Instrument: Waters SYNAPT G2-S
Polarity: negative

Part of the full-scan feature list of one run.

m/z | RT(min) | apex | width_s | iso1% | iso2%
242.104 | 2.50 | 1.5e3 | 3 | - | -
252.088 | 2.50 | 1.1e3 | 10 | - | -
367.068 | 2.50 | 9.3e2 | 5 | - | -
429.214 | 2.50 | 9.2e2 | 5 | - | -
111.008 | 2.50 | 5.2e2 | 34 | - | -
211.097 | 2.50 | 4.7e2 | 12 | - | -
391.161 | 2.50 | 4.5e2 | 16 | - | -
973.188 | 2.50 | 4.1e2 | 5 | - | -
290.107 | 2.52 | 5.3e3 | 4 | - | -
193.035 | 2.52 | 4.5e3 | 6 | - | -
405.213 | 2.52 | 4.4e3 | 8 | - | -
113.024 | 2.52 | 3.8e3 | 5 | - | -
644.111 | 2.52 | 3.0e3 | 3 | 40 | -
371.099 | 2.52 | 2.9e3 | 4 | - | -
240.124 | 2.52 | 2.8e3 | 4 | - | -
677.121 | 2.52 | 1.6e3 | 4 | - | -
354.159 | 2.52 | 1.3e3 | 3 | - | -
499.088 | 2.52 | 8.4e2 | 5 | - | -
239.092 | 2.53 | 5.1e3 | 4 | - | -
222.077 | 2.53 | 4.1e3 | 3 | - | -
131.071 | 2.53 | 3.9e3 | 3 | - | -
535.110 | 2.53 | 3.3e3 | 5 | - | -
229.144 | 2.53 | 3.0e3 | 3 | - | -
318.101 | 2.53 | 2.7e3 | 6 | 27 | -
371.135 | 2.53 | 1.9e3 | 6 | - | -
195.102 | 2.53 | 1.7e3 | 3 | - | -
260.060 | 2.53 | 1.6e3 | 4 | - | -
149.024 | 2.53 | 1.5e3 | 4 | - | -
453.082 | 2.53 | 1.2e3 | 4 | - | -
258.134 | 2.53 | 1.1e3 | 7 | - | -
633.079 | 2.53 | 1.0e3 | 4 | - | -
397.021 | 2.53 | 6.7e2 | 10 | - | -
445.206 | 2.53 | 4.8e2 | 29 | - | -
130.998 | 2.55 | 5.7e3 | 5 | - | -
404.194 | 2.55 | 4.9e3 | 5 | - | -
103.003 | 2.55 | 4.7e3 | 5 | - | -
201.113 | 2.55 | 4.2e3 | 5 | 11 | -
312.016 | 2.55 | 2.3e3 | 5 | - | -
447.094 | 2.55 | 1.5e3 | 5 | - | -
848.297 | 2.55 | 8.6e2 | 7 | - | -
